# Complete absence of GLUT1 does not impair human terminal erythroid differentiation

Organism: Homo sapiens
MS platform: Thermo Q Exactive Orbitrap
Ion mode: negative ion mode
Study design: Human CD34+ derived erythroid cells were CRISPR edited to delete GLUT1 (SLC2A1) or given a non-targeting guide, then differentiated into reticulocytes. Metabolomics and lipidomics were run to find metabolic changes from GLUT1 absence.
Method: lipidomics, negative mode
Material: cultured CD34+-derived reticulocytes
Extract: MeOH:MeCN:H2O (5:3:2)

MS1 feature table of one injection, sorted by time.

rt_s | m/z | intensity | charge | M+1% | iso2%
92 | 182.9206 | 2.1e4 | - | - | -
92 | 182.1177 | 1.9e4 | - | - | -
92 | 146.0236 | 1.9e4 | - | - | -
92 | 210.1130 | 1.6e4 | - | - | -
92 | 141.0526 | 1.6e4 | - | - | -
92 | 175.9615 | 1.6e4 | - | - | -
92 | 162.0187 | 1.2e4 | - | - | -
92 | 144.0444 | 1.2e4 | - | - | -
92 | 283.1913 | 2.0e4 | - | - | -
92 | 204.9033 | 1.3e4 | - | - | -
93 | 364.2494 | 1.3e5 | 1 | 26 | -
93 | 866.5388 | 6.4e4 | 1 | 63 | -
93 | 497.1672 | 1.5e4 | - | - | -
93 | 1176.1792 | 1.4e4 | - | - | -
93 | 815.1778 | 1.2e4 | - | - | -
93 | 148.9691 | 1.0e4 | - | - | -
93 | 161.8930 | 1.0e4 | - | - | -
94 | 325.1193 | 4.0e4 | - | - | -
94 | 293.1431 | 3.8e4 | - | - | -
94 | 213.0665 | 2.5e4 | - | - | -
94 | 141.0545 | 1.3e4 | - | - | -
94 | 201.0152 | 1.1e4 | - | - | -
94 | 270.2075 | 1.0e4 | - | - | -
94 | 267.1140 | 7.5e4 | - | - | -
94 | 228.9789 | 2.0e4 | - | - | -
94 | 218.9987 | 1.2e4 | - | - | -
94 | 241.1191 | 1.1e4 | - | - | -
94 | 227.9895 | 9.8e3 | - | - | -
94 | 136.0504 | 8.9e3 | - | - | -
94 | 180.1134 | 8.6e3 | - | - | -
95 | 793.3810 | 2.5e4 | 1 | 54 | -
95 | 176.8582 | 9.3e3 | - | - | -
95 | 549.3072 | 6.6e4 | 1 | 32 | -
95 | 299.2227 | 2.8e4 | - | - | -
95 | 307.1917 | 2.2e4 | - | - | -
95 | 217.0135 | 1.1e4 | - | - | -
95 | 269.1760 | 9.2e3 | - | - | -
95 | 255.1603 | 8.6e3 | - | - | -
95 | 209.1542 | 6.3e4 | - | - | -
95 | 148.0505 | 1.6e4 | - | - | -
96 | 373.0453 | 2.6e4 | - | - | -
96 | 253.1440 | 1.9e4 | - | - | -
96 | 245.1503 | 1.2e4 | - | - | -
96 | 192.0659 | 8.8e3 | - | - | -
96 | 177.1024 | 1.8e4 | - | - | -
96 | 182.1178 | 1.1e4 | - | - | -
96 | 182.9496 | 1.0e4 | - | - | -
96 | 168.0769 | 9.4e3 | - | - | -
96 | 253.1556 | 8.8e3 | - | - | -
96 | 818.1590 | 8.2e3 | - | - | -
96 | 167.1432 | 7.3e3 | - | - | -
97 | 469.2443 | 4.8e4 | 1 | 27 | -
97 | 291.1968 | 3.7e4 | - | - | -
97 | 295.1372 | 2.4e4 | - | - | -
97 | 237.9727 | 1.8e4 | - | - | -
97 | 250.1196 | 1.3e4 | - | - | -
97 | 139.0501 | 1.2e4 | - | - | -
97 | 223.1084 | 1.1e4 | - | - | -
97 | 158.0894 | 1.0e4 | - | - | -
97 | 265.1559 | 1.0e4 | - | - | -
97 | 242.1839 | 9.5e3 | - | - | -
97 | 472.2189 | 3.1e4 | - | - | -
97 | 271.1916 | 1.3e4 | - | - | -
97 | 204.9033 | 1.3e4 | - | - | -
97 | 175.0868 | 1.3e4 | - | - | -
97 | 157.0496 | 1.2e4 | - | - | -
97 | 178.0866 | 9.6e3 | - | - | -
97 | 168.1133 | 9.5e3 | - | - | -
97 | 191.0931 | 9.2e3 | - | - | -
97 | 866.5391 | 8.2e4 | 1 | 46 | -
97 | 277.1684 | 3.2e4 | - | - | -
97 | 168.0017 | 3.1e4 | - | - | -
97 | 154.0975 | 1.6e4 | - | - | -
97 | 179.0930 | 9.5e3 | - | - | -
97 | 164.8945 | 9.3e3 | - | - | -
98 | 346.1773 | 2.9e4 | - | - | -
98 | 212.9101 | 1.0e4 | - | - | -
98 | 197.8515 | 8.1e3 | - | - | -
98 | 418.9737 | 8.0e4 | - | - | -
98 | 462.9634 | 4.0e4 | - | - | -
98 | 392.9767 | 4.0e4 | - | - | -
98 | 476.9789 | 1.4e4 | - | - | -
98 | 453.1431 | 1.2e4 | - | - | -
98 | 267.1351 | 9.1e3 | - | - | -
98 | 238.1557 | 9.0e3 | - | - | -
98 | 277.1560 | 8.6e3 | - | - | -
99 | 283.1551 | 3.5e4 | - | - | -
99 | 213.9079 | 1.2e4 | - | - | -
99 | 169.0609 | 1.2e4 | - | - | -
99 | 305.0231 | 1.1e4 | - | - | -
99 | 487.2548 | 2.8e4 | - | - | -
99 | 314.0783 | 1.3e4 | - | - | -
100 | 427.2336 | 3.3e4 | - | - | -
100 | 381.2284 | 2.9e4 | - | - | -
100 | 216.9917 | 1.1e4 | - | - | -
100 | 234.9633 | 1.0e4 | - | - | -
100 | 174.0664 | 9.3e3 | - | - | -
100 | 216.9938 | 8.4e3 | - | - | -
100 | 289.1810 | 9.0e4 | 1 | 21 | -
100 | 211.9187 | 1.6e4 | - | - | -
100 | 451.3069 | 1.4e4 | - | - | -
100 | 201.1490 | 1.1e4 | - | - | -
100 | 164.0707 | 1.3e4 | - | - | -
100 | 181.0862 | 1.0e4 | - | - | -
101 | 313.1812 | 1.7e4 | - | - | -
101 | 473.2182 | 9.0e4 | 1 | 30 | -
101 | 284.1616 | 1.7e4 | - | - | -
101 | 197.9059 | 9.8e3 | - | - | -
102 | 467.2647 | 1.1e5 | - | - | -
102 | 240.9685 | 3.1e4 | - | - | -
102 | 288.1818 | 2.2e4 | - | - | -
102 | 1028.1559 | 1.9e4 | - | - | -
102 | 210.1243 | 1.8e4 | - | - | -
102 | 211.9288 | 1.8e4 | - | - | -
102 | 161.0710 | 1.8e4 | - | - | -
102 | 370.9228 | 1.6e4 | - | - | -
102 | 1117.2118 | 1.6e4 | - | - | -
102 | 235.9610 | 1.6e4 | - | - | -
102 | 191.0819 | 1.5e4 | - | - | -
102 | 183.0767 | 1.4e4 | - | - | -
102 | 202.1079 | 1.4e4 | - | - | -
102 | 239.1650 | 1.3e4 | - | - | -
102 | 1175.1794 | 1.2e4 | - | - | -
102 | 241.1556 | 1.2e4 | - | - | -
102 | 146.0713 | 1.1e4 | - | - | -
102 | 512.1826 | 5.6e4 | - | - | -
102 | 235.1336 | 4.3e4 | - | - | -
102 | 485.2760 | 4.2e4 | - | - | -
102 | 135.0650 | 4.2e4 | - | - | -
102 | 493.2218 | 3.9e4 | - | - | -
102 | 237.9779 | 2.1e4 | - | - | -
102 | 594.3412 | 2.0e4 | - | - | -
102 | 411.9355 | 1.7e4 | - | - | -
102 | 149.0597 | 1.6e4 | - | - | -
102 | 335.2230 | 1.5e4 | - | - | -
102 | 392.9652 | 1.5e4 | - | - | -
102 | 238.9480 | 1.4e4 | - | - | -
102 | 229.1087 | 1.4e4 | - | - | -
102 | 198.0766 | 1.2e4 | - | - | -
102 | 894.1565 | 1.2e4 | - | - | -
102 | 256.1998 | 1.2e4 | - | - | -
102 | 343.1914 | 1.1e4 | - | - | -
103 | 401.3020 | 1.3e5 | 1 | 25 | -
103 | 307.0780 | 1.7e4 | - | - | -
103 | 270.1461 | 1.7e4 | - | - | -
103 | 205.1088 | 1.7e4 | - | - | -
103 | 224.1288 | 1.5e4 | - | - | -
103 | 229.1805 | 1.5e4 | - | - | -
103 | 225.1605 | 1.5e4 | - | - | -
103 | 380.2573 | 1.4e4 | - | - | -
103 | 519.2595 | 1.4e4 | - | - | -
103 | 267.1715 | 1.3e4 | - | - | -
103 | 969.1911 | 1.3e4 | - | - | -
103 | 511.2336 | 1.2e4 | - | - | -
103 | 166.0395 | 1.2e4 | - | - | -
103 | 214.1525 | 1.1e4 | - | - | -
103 | 143.0814 | 1.1e4 | - | - | -
103 | 194.1180 | 1.1e4 | - | - | -
103 | 223.1084 | 1.0e4 | - | - | -
104 | 465.2490 | 7.7e4 | 1 | 23 | -
104 | 283.1374 | 3.8e4 | - | - | -
104 | 271.9406 | 3.4e4 | - | - | -
104 | 337.2023 | 3.0e4 | - | - | -
104 | 876.1460 | 1.6e4 | - | - | -
104 | 142.0862 | 1.4e4 | - | - | -
104 | 1159.1666 | 1.3e4 | - | - | -
104 | 595.1205 | 1.0e4 | - | - | -
104 | 271.1190 | 9.5e3 | - | - | -
104 | 329.0470 | 8.6e4 | - | - | -
104 | 411.2387 | 7.9e4 | 1 | 26 | -
104 | 456.2242 | 4.9e4 | - | - | -
104 | 589.1244 | 2.2e4 | - | - | -
104 | 213.9079 | 1.1e4 | - | - | -
104 | 201.0152 | 1.1e4 | - | - | -
104 | 298.0465 | 1.5e4 | - | - | -
104 | 325.0786 | 1.5e4 | - | - | -
104 | 469.2441 | 1.4e4 | - | - | -
104 | 337.2382 | 1.2e4 | - | - | -
104 | 341.2334 | 1.2e4 | - | - | -
104 | 289.0871 | 1.2e4 | - | - | -
104 | 1178.1784 | 1.0e4 | - | - | -
104 | 260.1657 | 9.5e3 | - | - | -
105 | 309.1458 | 2.5e4 | - | - | -
105 | 960.4906 | 7.9e4 | 1 | 51 | -
105 | 277.1448 | 4.4e4 | - | - | -
105 | 409.2231 | 2.7e4 | - | - | -
105 | 218.9987 | 1.0e4 | - | - | -
105 | 258.9007 | 9.3e3 | - | - | -
106 | 323.1865 | 6.7e4 | - | - | -
106 | 621.3105 | 4.1e4 | - | - | -
106 | 826.5442 | 3.7e4 | 1 | 68 | -
106 | 549.3072 | 3.5e4 | - | - | -
106 | 234.9634 | 9.8e3 | - | - | -
106 | 137.0344 | 8.5e3 | - | - | -
106 | 719.3444 | 8.8e4 | 1 | 48 | -
106 | 534.9844 | 3.7e4 | - | - | -
106 | 442.9935 | 3.7e4 | - | - | -
106 | 506.9895 | 3.5e4 | - | - | -
106 | 392.9768 | 3.1e4 | - | - | -
106 | 659.3228 | 2.1e4 | - | - | -
106 | 722.3190 | 1.8e4 | - | - | -
107 | 261.1500 | 4.1e4 | - | - | -
107 | 225.1492 | 2.6e4 | - | - | -
107 | 805.4752 | 2.2e4 | - | - | -
107 | 291.1967 | 1.4e4 | - | - | -
107 | 237.9734 | 1.4e4 | - | - | -
107 | 158.0893 | 8.4e3 | - | - | -
107 | 182.1179 | 8.3e3 | - | - | -
108 | 445.1997 | 5.1e4 | - | - | -
108 | 669.4014 | 4.4e4 | 1 | 45 | -
108 | 448.1743 | 2.6e4 | - | - | -
108 | 583.3284 | 2.0e4 | - | - | -
108 | 227.1398 | 1.0e4 | - | - | -
108 | 283.1553 | 3.5e4 | - | - | -
108 | 219.1750 | 1.1e4 | - | - | -
108 | 253.1556 | 9.0e3 | - | - | -
108 | 353.2318 | 8.9e3 | - | - | -
108 | 315.2541 | 6.4e4 | 1 | 27 | -
108 | 309.1534 | 3.4e4 | - | - | -
108 | 399.2754 | 2.0e4 | - | - | -
108 | 407.2439 | 1.9e4 | - | - | -
108 | 251.1288 | 1.5e4 | - | - | -
109 | 313.2386 | 4.4e4 | - | - | -
109 | 307.1588 | 1.6e4 | - | - | -
109 | 392.9653 | 9.8e3 | - | - | -
109 | 267.2330 | 8.0e3 | - | - | -
109 | 535.3068 | 1.3e5 | 1 | 44 | -
109 | 569.3489 | 4.9e4 | 1 | 39 | -
109 | 447.1342 | 1.1e4 | - | - | -
109 | 1158.1694 | 8.5e3 | - | - | -
110 | 243.1964 | 3.5e4 | - | - | -
110 | 465.2861 | 1.9e4 | - | - | -
110 | 159.0654 | 1.5e4 | - | - | -
110 | 208.0975 | 1.2e4 | - | - | -
110 | 775.3705 | 2.2e4 | - | - | -
110 | 235.9638 | 1.3e4 | - | - | -
110 | 199.1083 | 8.2e3 | - | - | -
111 | 489.2497 | 7.2e4 | 1 | 29 | -
111 | 483.2755 | 6.6e4 | - | - | -
111 | 350.1255 | 3.5e4 | - | - | -
111 | 279.1966 | 2.5e4 | - | - | -
111 | 373.0453 | 1.7e4 | - | - | -
111 | 224.0316 | 1.0e4 | - | - | -
111 | 251.1650 | 9.1e3 | - | - | -
111 | 437.2547 | 1.0e5 | 1 | 28 | -
111 | 299.0266 | 2.1e4 | - | - | -
111 | 348.2757 | 1.9e4 | - | - | -
111 | 1116.2128 | 1.4e4 | - | - | -
111 | 359.0149 | 1.1e4 | - | - | -
111 | 214.1526 | 1.0e4 | - | - | -
112 | 497.3115 | 2.3e4 | - | - | -
112 | 516.2731 | 1.7e4 | - | - | -
112 | 525.6653 | 1.6e4 | - | - | -
112 | 355.2493 | 1.5e4 | - | - | -
112 | 567.2606 | 1.5e4 | - | - | -
112 | 430.8709 | 1.3e4 | - | - | -
112 | 182.1179 | 1.1e4 | - | - | -
112 | 495.2158 | 2.0e4 | - | - | -
112 | 1345.3891 | 1.8e4 | 3 | 123 | -
112 | 369.9252 | 1.1e4 | - | - | -
112 | 260.1656 | 1.1e4 | - | - | -
112 | 350.2103 | 5.8e4 | - | - | -
112 | 377.2335 | 3.9e4 | - | - | -
112 | 267.1967 | 3.1e4 | - | - | -
112 | 497.2911 | 2.2e4 | - | - | -
112 | 237.9780 | 1.9e4 | - | - | -
112 | 428.8736 | 1.5e4 | - | - | -
112 | 269.1761 | 1.0e4 | - | - | -
113 | 379.1563 | 2.6e4 | - | - | -
113 | 382.1308 | 2.1e4 | - | - | -
113 | 382.3076 | 1.7e4 | - | - | -
113 | 183.0110 | 1.4e4 | - | - | -
113 | 179.7465 | 1.3e4 | - | - | -
113 | 198.0879 | 1.1e4 | - | - | -
113 | 235.9861 | 9.7e3 | - | - | -
113 | 132.9223 | 9.1e3 | - | - | -
113 | 401.3022 | 8.3e3 | - | - | -
113 | 321.1743 | 1.0e5 | 1 | 20 | -
113 | 585.2869 | 1.6e4 | - | - | -
114 | 178.0866 | 1.1e4 | - | - | -
114 | 399.9799 | 1.0e4 | - | - | -
114 | 158.0894 | 1.0e4 | - | - | -
114 | 178.8581 | 9.4e3 | - | - | -
114 | 245.1396 | 9.2e3 | - | - | -
114 | 137.0345 | 9.1e3 | - | - | -
115 | 291.1968 | 4.8e4 | - | - | -
115 | 501.1347 | 2.8e4 | - | - | -
115 | 567.3336 | 1.8e4 | - | - | -
115 | 195.1020 | 9.6e3 | - | - | -
115 | 132.0443 | 9.0e3 | - | - | -
115 | 235.1702 | 3.0e4 | - | - | -
115 | 313.2175 | 1.9e4 | - | - | -
115 | 467.3014 | 1.6e4 | - | - | -
115 | 231.1244 | 1.1e4 | - | - | -
115 | 392.9653 | 8.9e3 | - | - | -
115 | 473.2011 | 2.5e4 | - | - | -
115 | 551.3228 | 1.8e4 | - | - | -
115 | 281.2124 | 1.6e4 | - | - | -
115 | 169.0610 | 9.7e3 | - | - | -
116 | 241.1192 | 9.1e3 | - | - | -
116 | 810.5290 | 8.7e3 | - | - | -
116 | 314.0779 | 7.8e4 | - | - | -
116 | 315.0753 | 6.2e4 | - | - | -
116 | 835.4287 | 2.0e4 | - | - | -
116 | 429.3011 | 1.9e4 | - | - | -
116 | 815.1798 | 9.5e3 | - | - | -
117 | 367.2128 | 5.4e4 | - | - | -
117 | 298.0462 | 4.9e4 | - | - | -
117 | 257.2123 | 4.1e4 | - | - | -
117 | 299.0440 | 3.5e4 | - | - | -
117 | 1157.1692 | 9.7e3 | - | - | -
117 | 321.1743 | 6.5e4 | - | - | -
117 | 319.2280 | 3.9e4 | - | - | -
117 | 437.2908 | 1.7e4 | - | - | -
117 | 218.9987 | 1.2e4 | - | - | -
117 | 241.1556 | 1.0e4 | - | - | -
117 | 257.1031 | 8.0e3 | - | - | -
118 | 270.2157 | 9.7e4 | - | - | -
118 | 293.2125 | 6.0e4 | - | - | -
118 | 323.1687 | 4.8e4 | 1 | 21 | -
118 | 754.4521 | 1.5e4 | - | - | -
118 | 205.1088 | 1.0e4 | - | - | -
118 | 255.1240 | 8.0e3 | - | - | -
118 | 408.3122 | 1.5e4 | - | - | -
118 | 413.2908 | 1.3e4 | - | - | -
118 | 383.2803 | 1.1e4 | - | - | -
118 | 329.1608 | 8.9e3 | - | - | -
119 | 291.1604 | 1.4e5 | 1 | 19 | -
119 | 451.2704 | 6.5e4 | - | - | -
119 | 543.2970 | 3.8e4 | - | - | -
119 | 327.2543 | 2.7e4 | - | - | -
119 | 346.2598 | 2.2e4 | - | - | -
119 | 456.2092 | 1.5e4 | - | - | -
119 | 376.9876 | 1.1e4 | - | - | -
119 | 377.9856 | 9.0e3 | - | - | -
119 | 497.2914 | 3.8e4 | - | - | -
119 | 913.4259 | 3.4e4 | 1 | 49 | -
119 | 501.6653 | 2.5e4 | - | - | -
119 | 219.1135 | 1.1e4 | - | - | -
119 | 1176.1798 | 1.1e4 | - | - | -
119 | 225.1605 | 9.9e3 | - | - | -
119 | 151.0390 | 9.8e3 | - | - | -
119 | 301.1662 | 8.8e3 | - | - | -
120 | 247.1702 | 1.5e5 | 1 | 18 | -
120 | 519.2965 | 1.1e5 | 1 | 30 | -
120 | 492.2196 | 7.3e4 | 2 | 44 | -
120 | 539.3386 | 7.2e4 | - | - | -
120 | 197.1540 | 4.3e4 | - | - | -
120 | 675.4117 | 2.6e4 | - | - | -
120 | 225.1129 | 1.1e4 | - | - | -
120 | 146.0713 | 9.6e3 | - | - | -
120 | 506.3487 | 7.8e4 | 1 | 36 | -
120 | 321.2199 | 2.2e4 | - | - | -
120 | 485.2105 | 2.1e4 | - | - | -
120 | 701.3335 | 9.4e4 | 1 | 44 | -
120 | 413.2096 | 5.6e4 | - | - | -
120 | 432.1792 | 3.7e4 | - | - | -
120 | 448.1741 | 3.3e4 | - | - | -
120 | 491.2118 | 2.5e4 | - | - | -
120 | 506.2346 | 1.8e4 | - | - | -
120 | 427.3066 | 1.7e4 | - | - | -
120 | 941.4571 | 1.5e4 | - | - | -
120 | 203.9994 | 1.4e4 | - | - | -
120 | 157.0497 | 1.0e4 | - | - | -
121 | 396.1461 | 7.0e4 | - | - | -
121 | 393.2647 | 5.5e4 | - | - | -
121 | 162.0606 | 4.5e4 | - | - | -
121 | 477.2137 | 3.9e4 | - | - | -
121 | 183.0111 | 3.6e4 | - | - | -
121 | 493.3322 | 3.3e4 | - | - | -
121 | 483.3326 | 2.5e4 | - | - | -
121 | 219.9771 | 2.2e4 | - | - | -
121 | 505.2279 | 2.1e4 | - | - | -
121 | 568.2676 | 1.8e4 | - | - | -
121 | 409.1456 | 1.8e4 | - | - | -
121 | 543.2158 | 1.7e4 | - | - | -
121 | 210.9494 | 1.6e4 | - | - | -
121 | 231.1430 | 1.3e4 | - | - | -
121 | 548.2630 | 1.2e4 | - | - | -
121 | 227.1398 | 1.1e4 | - | - | -
121 | 894.1572 | 1.1e4 | - | - | -
121 | 197.0814 | 1.1e4 | - | - | -
121 | 242.1395 | 1.0e4 | - | - | -
121 | 199.9012 | 9.8e3 | - | - | -
121 | 393.1719 | 8.1e4 | 1 | 22 | -
121 | 593.3333 | 6.3e4 | - | - | -
121 | 237.9732 | 1.6e4 | - | - | -
121 | 200.1286 | 1.5e4 | - | - | -
121 | 227.9895 | 1.4e4 | - | - | -
121 | 303.2332 | 1.3e4 | - | - | -
122 | 441.2527 | 1.1e5 | - | - | -
122 | 605.3336 | 8.0e4 | 1 | 43 | -
122 | 507.3117 | 7.8e4 | 1 | 37 | -
122 | 485.2790 | 6.2e4 | - | - | -
122 | 325.0784 | 3.9e4 | - | - | -
122 | 529.3048 | 3.2e4 | - | - | -
122 | 573.3305 | 1.9e4 | - | - | -
122 | 445.2956 | 1.7e4 | - | - | -
122 | 939.4413 | 1.7e4 | - | - | -
122 | 311.7415 | 1.6e4 | - | - | -
